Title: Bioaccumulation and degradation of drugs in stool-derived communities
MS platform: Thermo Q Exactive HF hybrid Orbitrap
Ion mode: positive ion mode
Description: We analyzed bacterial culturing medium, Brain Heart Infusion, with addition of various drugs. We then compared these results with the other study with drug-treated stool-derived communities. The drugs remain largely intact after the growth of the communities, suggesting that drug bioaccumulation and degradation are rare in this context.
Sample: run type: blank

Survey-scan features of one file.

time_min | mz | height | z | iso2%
0.81 | 110.5221 | 6.0e5 | - | -
0.81 | 339.0800 | 4.3e5 | - | -
0.81 | 326.0485 | 4.1e5 | - | -
0.81 | 523.0310 | 4.0e5 | 1 | -
0.81 | 123.0968 | 3.6e5 | - | -
0.81 | 299.0485 | 2.2e5 | - | -
0.81 | 238.0534 | 1.9e5 | - | -
0.81 | 421.1107 | 1.8e5 | - | -
0.81 | 668.9608 | 1.4e5 | - | -
0.81 | 640.9657 | 1.4e5 | - | -
0.81 | 250.1287 | 1.4e5 | - | -
0.81 | 422.0993 | 1.3e5 | - | -
0.81 | 184.0908 | 1.1e5 | - | -
0.81 | 702.1420 | 1.0e5 | - | -
0.81 | 179.0638 | 9.9e4 | - | -
0.81 | 113.0601 | 9.9e4 | - | -
0.81 | 258.1101 | 8.6e4 | - | -
0.81 | 99.0920 | 7.5e4 | - | -
0.81 | 211.1329 | 5.8e4 | - | -
0.81 | 340.0752 | 3.0e5 | - | -
0.81 | 124.0759 | 2.8e5 | - | -
0.81 | 277.0797 | 2.7e5 | - | -
0.81 | 564.0576 | 2.4e5 | - | -
0.81 | 384.9465 | 2.3e5 | - | -
0.81 | 278.0477 | 1.9e5 | - | -
0.81 | 348.0303 | 1.5e5 | - | -
0.81 | 325.0650 | 1.5e5 | - | -
0.82 | 219.1744 | 2.3e5 | - | -
0.82 | 319.0741 | 2.2e5 | - | -
0.82 | 329.1756 | 1.4e5 | - | -
0.82 | 429.9691 | 1.3e5 | - | -
0.82 | 429.4052 | 1.3e5 | - | -
0.82 | 602.8076 | 1.3e5 | - | -
0.82 | 279.0456 | 1.2e5 | - | -
0.82 | 218.2113 | 9.2e4 | - | -
0.82 | 137.9986 | 7.2e4 | - | -
0.83 | 274.2742 | 3.5e5 | 1 | -
0.83 | 288.2899 | 2.0e5 | - | -
0.83 | 415.9444 | 1.5e5 | - | -
0.83 | 77.0395 | 1.5e5 | - | -
0.83 | 140.1070 | 9.4e4 | - | -
0.83 | 214.0311 | 9.1e4 | - | -
0.83 | 197.1675 | 8.1e4 | - | -
0.83 | 363.1725 | 8.1e4 | - | -
0.83 | 219.1575 | 6.6e4 | - | -
0.83 | 110.5221 | 5.1e5 | - | -
0.83 | 242.0112 | 3.9e5 | - | -
0.83 | 387.9413 | 1.4e5 | - | -
0.83 | 230.2480 | 1.0e5 | - | -
0.83 | 141.9517 | 8.1e4 | - | -
0.83 | 346.9148 | 6.3e4 | - | -
0.84 | 331.9162 | 1.0e5 | - | -
0.84 | 68.9942 | 9.0e4 | - | -
0.84 | 165.0912 | 7.9e4 | - | -
0.84 | 371.3158 | 7.7e4 | - | -
0.84 | 171.1379 | 6.4e4 | - | -
0.85 | 152.1071 | 1.1e5 | - | -
0.85 | 171.9931 | 1.1e5 | - | -
0.85 | 154.1227 | 9.7e4 | - | -
0.85 | 169.0973 | 8.2e4 | - | -
0.85 | 157.0060 | 8.2e4 | - | -
0.85 | 182.2936 | 8.1e4 | - | -
0.85 | 200.1921 | 7.9e4 | - | -
0.85 | 360.8203 | 6.2e4 | - | -
0.85 | 186.1852 | 6.0e4 | - | -
0.85 | 407.8224 | 2.9e5 | - | -
0.85 | 182.9415 | 2.3e5 | - | -
0.85 | 433.8192 | 1.7e5 | - | -
0.85 | 98.0604 | 1.5e5 | - | -
0.85 | 183.0009 | 1.3e5 | - | -
0.85 | 199.1079 | 9.8e4 | - | -
0.85 | 449.8142 | 8.9e4 | - | -
0.85 | 185.0924 | 8.0e4 | - | -
0.85 | 536.1654 | 8.0e4 | - | -
0.85 | 507.7497 | 6.6e4 | - | -
0.86 | 288.8914 | 2.2e5 | - | -
0.86 | 183.0322 | 1.8e5 | - | -
0.86 | 168.0656 | 1.5e5 | - | -
0.86 | 153.0110 | 1.4e5 | - | -
0.86 | 95.0495 | 8.6e4 | - | -
0.86 | 102.1090 | 8.2e4 | - | -
0.86 | 304.9164 | 8.2e4 | - | -
0.86 | 127.0867 | 8.0e4 | - | -
0.86 | 132.0741 | 5.8e4 | - | -
0.87 | 198.1768 | 2.0e5 | - | -
0.87 | 178.1227 | 1.4e5 | - | -
0.87 | 304.9024 | 1.1e5 | - | -
0.87 | 277.8604 | 8.4e4 | - | -
0.87 | 282.9105 | 7.2e4 | - | -
0.88 | 180.1019 | 1.4e5 | - | -
0.88 | 359.9100 | 1.3e5 | - | -
0.88 | 255.0064 | 1.2e5 | - | -
0.88 | 114.9646 | 8.1e4 | - | -
0.88 | 355.8763 | 2.9e5 | - | -
0.88 | 120.0257 | 1.0e5 | - | -
0.88 | 134.1063 | 9.2e4 | - | -
0.88 | 82.2280 | 7.4e4 | - | -
0.89 | 304.8918 | 1.1e5 | - | -
0.89 | 273.0533 | 8.8e4 | - | -
0.89 | 290.2689 | 7.2e4 | - | -
0.90 | 311.0326 | 1.1e5 | - | -
0.90 | 170.9611 | 7.8e4 | - | -
0.90 | 163.9905 | 7.1e4 | - | -
0.90 | 182.1540 | 6.3e4 | - | -
0.90 | 251.1276 | 5.6e4 | - | -
0.90 | 99.0138 | 1.9e5 | - | -
0.90 | 199.9956 | 1.0e5 | - | -
0.90 | 404.8163 | 8.5e4 | - | -
0.90 | 330.9311 | 8.4e4 | - | -
0.90 | 246.2430 | 8.4e4 | - | -
0.90 | 101.1076 | 8.1e4 | - | -
0.90 | 141.1387 | 7.6e4 | - | -
0.90 | 216.1385 | 6.9e4 | - | -
0.90 | 156.9907 | 5.8e4 | - | -
0.91 | 708.5114 | 1.8e5 | - | -
0.91 | 224.1281 | 9.7e4 | - | -
0.91 | 196.2196 | 9.3e4 | - | -
0.91 | 235.1541 | 8.2e4 | - | -
0.91 | 358.2011 | 7.3e4 | - | -
0.91 | 103.0545 | 6.8e4 | - | -
0.91 | 87.0921 | 6.6e4 | - | -
0.91 | 150.1278 | 6.2e4 | - | -
0.91 | 169.1224 | 6.0e4 | - | -
0.91 | 69.0452 | 5.6e4 | - | -
0.91 | 246.1701 | 5.2e4 | - | -
0.92 | 331.8959 | 1.2e5 | - | -
0.92 | 139.0867 | 8.6e4 | - | -
0.92 | 171.1380 | 8.4e4 | - | -
0.92 | 155.9920 | 5.8e4 | - | -
0.92 | 366.7976 | 8.7e4 | - | -
0.93 | 160.9645 | 4.8e5 | - | -
0.93 | 420.3188 | 7.4e4 | - | -
0.93 | 141.9276 | 5.2e4 | - | -
0.94 | 110.5221 | 3.9e5 | - | -
0.94 | 99.0139 | 1.3e5 | - | -
0.94 | 154.0863 | 8.8e4 | - | -
0.94 | 200.9723 | 7.0e4 | - | -
0.95 | 437.7964 | 1.5e5 | - | -
0.95 | 178.9750 | 1.1e5 | - | -
0.95 | 95.0859 | 8.4e4 | - | -
0.95 | 318.8867 | 5.3e5 | - | -
0.95 | 320.8843 | 2.2e5 | - | -
0.95 | 196.1576 | 1.1e5 | - | -
0.95 | 77.0394 | 1.0e5 | - | -
0.95 | 409.8205 | 1.0e5 | - | -
0.95 | 358.9623 | 8.1e4 | - | -
0.95 | 157.0060 | 6.8e4 | - | -
0.96 | 196.1794 | 1.4e5 | - | -
0.96 | 159.0305 | 6.1e4 | - | -
0.97 | 110.5221 | 3.9e5 | - | -
0.97 | 184.9893 | 1.3e5 | - | -
0.97 | 333.9309 | 8.9e4 | - | -
0.97 | 144.0656 | 8.5e4 | - | -
0.97 | 245.1287 | 6.6e4 | - | -
0.97 | 221.1537 | 5.5e4 | - | -
0.97 | 214.1483 | 1.1e5 | - | -
0.97 | 139.0502 | 9.6e4 | - | -
0.97 | 136.1122 | 8.9e4 | - | -
0.97 | 214.0703 | 6.9e4 | - | -
0.97 | 214.1074 | 6.8e4 | - | -
0.97 | 159.9733 | 6.7e4 | - | -
0.97 | 438.3790 | 6.4e4 | - | -
0.97 | 141.9896 | 6.0e4 | - | -
0.97 | 146.0601 | 5.8e4 | - | -
0.97 | 310.2224 | 5.7e4 | - | -
0.97 | 108.0739 | 5.4e4 | - | -
0.98 | 200.1646 | 2.5e5 | - | -
0.98 | 145.9793 | 9.6e4 | - | -
0.98 | 224.9884 | 7.2e4 | - | -
0.98 | 168.9197 | 6.8e4 | - | -
0.98 | 465.7918 | 6.5e4 | - | -
0.98 | 197.1673 | 5.2e4 | - | -
0.98 | 82.2292 | 4.9e4 | - | -
0.99 | 126.0774 | 8.0e4 | - | -
0.99 | 99.0921 | 7.0e4 | - | -
0.99 | 332.8602 | 6.0e4 | - | -
0.99 | 287.9801 | 4.9e4 | - | -
0.99 | 224.2009 | 2.3e5 | - | -
0.99 | 395.7957 | 8.9e4 | - | -
0.99 | 140.9913 | 7.0e4 | - | -
0.99 | 201.9990 | 6.9e4 | - | -
0.99 | 121.0843 | 6.8e4 | - | -
1.00 | 226.2166 | 2.0e5 | - | -
1.00 | 183.0323 | 1.7e5 | - | -
1.00 | 196.1802 | 1.5e5 | - | -
1.00 | 99.0139 | 1.4e5 | - | -
1.00 | 116.0821 | 1.3e5 | - | -
1.00 | 415.2115 | 1.0e5 | - | -
1.00 | 111.0807 | 8.4e4 | - | -
1.00 | 155.1179 | 7.6e4 | - | -
1.00 | 137.9984 | 7.4e4 | - | -
1.00 | 132.0962 | 7.4e4 | - | -
1.00 | 309.2273 | 6.9e4 | - | -
1.00 | 103.0545 | 5.7e4 | - | -
1.00 | 190.1227 | 5.5e4 | - | -
1.00 | 69.0453 | 4.5e4 | - | -
1.01 | 77.0393 | 1.4e5 | - | -
1.01 | 159.1574 | 7.7e4 | - | -
1.01 | 141.1386 | 6.9e4 | - | -
1.01 | 239.1491 | 6.6e4 | - | -
1.01 | 200.1921 | 6.3e4 | - | -
1.01 | 141.0659 | 5.7e4 | - | -
1.01 | 400.8222 | 4.8e4 | - | -
1.01 | 359.9101 | 2.3e5 | - | -
1.01 | 255.0064 | 1.9e5 | - | -
1.01 | 225.0151 | 7.9e4 | - | -
1.01 | 132.1299 | 7.3e4 | - | -
1.01 | 81.0452 | 6.4e4 | - | -
1.02 | 282.2793 | 7.4e4 | - | -
1.02 | 155.9937 | 6.7e4 | - | -
1.03 | 182.9977 | 1.2e5 | - | -
1.03 | 69.0704 | 8.6e4 | - | -
1.03 | 228.2323 | 7.5e4 | - | -
1.03 | 153.0911 | 6.5e4 | - | -
1.03 | 120.0258 | 6.4e4 | - | -
1.03 | 282.9107 | 4.6e4 | - | -
1.03 | 125.1075 | 2.7e5 | - | -
1.03 | 314.8499 | 1.1e5 | - | -
1.03 | 371.3158 | 9.2e4 | - | -
1.03 | 219.1575 | 7.8e4 | - | -
1.03 | 160.9694 | 6.5e4 | - | -
1.03 | 280.1626 | 6.1e4 | - | -
1.03 | 117.0661 | 6.0e4 | - | -
1.03 | 169.0859 | 5.8e4 | - | -
1.03 | 182.2936 | 5.3e4 | - | -
1.04 | 186.1853 | 8.4e4 | - | -
1.04 | 190.9670 | 8.0e4 | - | -
1.04 | 153.0111 | 6.8e4 | - | -
1.04 | 198.1333 | 4.8e4 | - | -
1.04 | 230.0847 | 4.0e4 | - | -
1.05 | 197.1675 | 7.7e4 | - | -
1.05 | 138.0551 | 6.1e4 | - | -
1.05 | 155.9856 | 5.6e4 | - | -
1.06 | 294.2065 | 8.4e4 | - | -
1.06 | 158.0965 | 8.2e4 | - | -
1.06 | 129.1105 | 8.0e4 | - | -
1.06 | 157.0060 | 5.8e4 | - | -
1.06 | 277.1911 | 5.1e4 | - | -
1.06 | 99.0140 | 1.5e5 | - | -
1.06 | 319.8888 | 8.2e4 | - | -
1.06 | 90.0570 | 7.5e4 | - | -
1.06 | 268.1042 | 6.5e4 | - | -
1.06 | 377.8293 | 6.3e4 | - | -
1.06 | 150.1278 | 6.3e4 | - | -
1.06 | 357.8233 | 6.1e4 | - | -
1.06 | 208.1810 | 6.0e4 | - | -
1.06 | 271.1666 | 6.0e4 | - | -
1.06 | 196.1844 | 5.4e4 | - | -
1.06 | 90.5075 | 5.3e4 | - | -
1.06 | 387.9414 | 4.8e4 | - | -
1.07 | 184.9894 | 1.2e5 | - | -
1.07 | 208.1275 | 1.1e5 | - | -
1.07 | 201.9991 | 8.4e4 | - | -
1.07 | 196.2216 | 7.4e4 | - | -
1.07 | 393.2201 | 6.2e4 | - | -
1.08 | 128.1071 | 4.8e5 | - | -
1.08 | 77.0395 | 1.1e5 | - | -
1.08 | 232.0268 | 1.0e5 | - | -
1.08 | 224.9885 | 7.5e4 | - | -
1.08 | 95.0859 | 7.4e4 | - | -
1.08 | 187.1441 | 6.6e4 | - | -
1.08 | 145.9795 | 6.2e4 | - | -
1.08 | 309.8952 | 6.1e4 | - | -
1.08 | 194.1176 | 6.1e4 | - | -
1.08 | 664.4573 | 9.4e4 | - | -
1.08 | 304.9165 | 9.0e4 | - | -
1.08 | 420.3190 | 6.6e4 | - | -
1.09 | 189.1420 | 2.2e5 | - | -
1.09 | 214.0308 | 9.4e4 | - | -
1.09 | 358.9626 | 7.8e4 | - | -
1.09 | 218.0112 | 7.3e4 | - | -
1.09 | 208.1909 | 6.3e4 | - | -
1.09 | 310.2224 | 6.0e4 | - | -
1.09 | 337.1212 | 5.4e4 | - | -
1.09 | 199.1444 | 4.5e4 | - | -
1.10 | 141.1023 | 7.4e4 | - | -
1.10 | 226.1802 | 7.1e4 | - | -
1.10 | 153.1024 | 6.6e4 | - | -
1.10 | 345.8479 | 5.7e4 | - | -
1.10 | 134.0450 | 5.4e4 | - | -
1.10 | 397.7926 | 5.1e4 | - | -
1.10 | 139.0948 | 2.6e5 | - | -
1.10 | 182.9939 | 2.2e5 | - | -
1.10 | 196.1800 | 1.3e5 | - | -
1.10 | 263.0578 | 8.7e4 | - | -
1.10 | 404.8160 | 5.9e4 | - | -
1.10 | 406.3292 | 5.9e4 | - | -
1.11 | 261.8900 | 6.7e4 | - | -
1.11 | 358.2016 | 5.9e4 | - | -
1.11 | 196.1544 | 5.3e4 | - | -
1.11 | 69.0453 | 4.7e4 | - | -
1.12 | 77.0394 | 9.7e4 | - | -
1.12 | 105.0701 | 7.5e4 | - | -
1.12 | 222.0164 | 7.4e4 | - | -
1.12 | 363.1718 | 6.7e4 | - | -
1.12 | 100.0397 | 5.9e4 | - | -
1.12 | 121.0843 | 5.9e4 | - | -
1.12 | 282.9107 | 5.8e4 | - | -
1.12 | 143.1261 | 5.5e4 | - | -
1.12 | 200.9724 | 5.2e4 | - | -
1.12 | 272.1505 | 4.7e4 | - | -
1.12 | 139.0727 | 1.3e5 | - | -
1.12 | 88.0397 | 9.2e4 | - | -
1.12 | 171.0988 | 7.9e4 | - | -
1.12 | 124.1122 | 7.1e4 | - | -
1.12 | 95.0607 | 6.8e4 | - | -
1.12 | 169.0972 | 6.6e4 | - | -
1.12 | 103.0545 | 5.8e4 | - | -
1.12 | 114.1280 | 5.5e4 | - | -
1.13 | 215.9799 | 1.1e5 | - | -
1.13 | 277.8604 | 9.4e4 | - | -
1.13 | 709.5149 | 9.2e4 | - | -
1.13 | 120.0558 | 8.8e4 | - | -
1.13 | 460.2695 | 8.4e4 | - | -
1.13 | 182.2935 | 5.7e4 | - | -
1.13 | 536.1658 | 5.5e4 | - | -
1.13 | 143.9625 | 5.0e4 | - | -
1.14 | 208.1544 | 1.5e5 | - | -
1.14 | 372.9782 | 1.0e5 | - | -
1.14 | 316.8914 | 8.9e4 | - | -
1.14 | 245.1286 | 6.1e4 | - | -
1.14 | 167.0816 | 5.9e4 | - | -
1.14 | 276.8969 | 5.3e4 | - | -
1.14 | 207.1594 | 5.3e4 | - | -
1.15 | 174.9570 | 6.3e4 | - | -
1.15 | 132.1081 | 8.1e4 | - | -
1.15 | 394.3529 | 7.6e4 | - | -
1.15 | 187.9846 | 7.0e4 | - | -
1.15 | 159.1210 | 7.0e4 | - | -
1.15 | 332.8606 | 5.2e4 | - | -
1.16 | 124.0906 | 2.2e5 | - | -
1.16 | 182.9948 | 2.0e5 | - | -
1.16 | 214.0330 | 1.1e5 | - | -
1.16 | 295.8707 | 7.5e4 | - | -
1.16 | 216.1384 | 7.0e4 | - | -
1.16 | 190.9784 | 6.5e4 | - | -
1.16 | 146.0602 | 6.4e4 | - | -
1.16 | 158.9724 | 6.0e4 | - | -
1.16 | 109.1015 | 6.0e4 | - | -
1.16 | 124.0951 | 5.7e4 | - | -
1.16 | 160.9694 | 5.7e4 | - | -
1.16 | 179.1278 | 5.2e4 | - | -
1.16 | 482.4056 | 5.0e4 | - | -
1.17 | 89.1158 | 4.3e5 | - | -
1.17 | 182.9764 | 2.3e5 | - | -
1.17 | 198.1768 | 2.2e5 | - | -
1.17 | 201.9993 | 8.7e4 | - | -
1.17 | 280.1626 | 6.4e4 | - | -
1.17 | 254.1399 | 6.1e4 | - | -
1.17 | 388.3425 | 5.4e4 | - | -
1.17 | 157.0972 | 4.0e4 | - | -
1.17 | 117.1025 | 7.6e4 | - | -
1.17 | 231.1435 | 6.3e4 | - | -
1.17 | 408.3685 | 6.1e4 | - | -
1.17 | 99.0808 | 5.9e4 | - | -
1.17 | 208.1909 | 5.1e4 | - | -
1.18 | 196.1591 | 1.4e5 | - | -
1.18 | 438.3789 | 8.5e4 | - | -
1.18 | 168.9197 | 8.4e4 | - | -
1.18 | 167.1068 | 7.0e4 | - | -
1.18 | 156.1020 | 6.5e4 | - | -
1.18 | 190.0975 | 5.5e4 | - | -
1.18 | 216.0922 | 5.2e4 | - | -
1.18 | 232.9887 | 4.6e4 | - | -
1.19 | 345.8945 | 1.6e5 | - | -
1.19 | 196.1802 | 1.5e5 | - | -
1.19 | 228.2324 | 7.3e4 | - | -
1.19 | 300.2017 | 6.8e4 | - | -
1.19 | 137.1074 | 1.5e5 | - | -
1.19 | 144.0656 | 7.5e4 | - | -
1.19 | 190.1227 | 5.5e4 | - | -
1.19 | 141.0659 | 5.3e4 | - | -
1.19 | 161.1174 | 3.8e4 | - | -
1.20 | 240.9907 | 8.2e4 | - | -
1.20 | 98.9846 | 6.3e4 | - | -
1.21 | 393.2199 | 6.8e4 | - | -
1.21 | 386.8742 | 5.6e4 | - | -
1.21 | 140.0431 | 9.7e4 | - | -
1.21 | 170.0965 | 9.3e4 | - | -
1.21 | 171.1381 | 7.5e4 | - | -
1.21 | 205.0173 | 7.3e4 | - | -
1.21 | 536.1654 | 6.9e4 | - | -
1.21 | 251.1278 | 5.1e4 | - | -
1.21 | 169.0860 | 5.1e4 | - | -
1.21 | 141.0911 | 4.9e4 | - | -
1.22 | 202.9751 | 1.2e5 | - | -
1.22 | 250.9727 | 1.2e5 | - | -
1.22 | 304.9164 | 7.5e4 | - | -
1.22 | 160.9693 | 5.5e4 | - | -
1.22 | 235.1694 | 5.0e4 | - | -
1.22 | 208.1811 | 4.5e4 | - | -
1.23 | 77.0395 | 1.3e5 | - | -
1.23 | 114.1279 | 6.3e4 | - | -
1.23 | 114.9655 | 6.1e4 | - | -
1.23 | 103.0545 | 5.8e4 | - | -
1.23 | 322.8832 | 5.7e4 | - | -
1.23 | 181.1335 | 5.1e4 | - | -
1.23 | 182.9776 | 1.7e5 | - | -
1.23 | 182.9695 | 8.3e4 | - | -
1.23 | 214.0703 | 7.8e4 | - | -
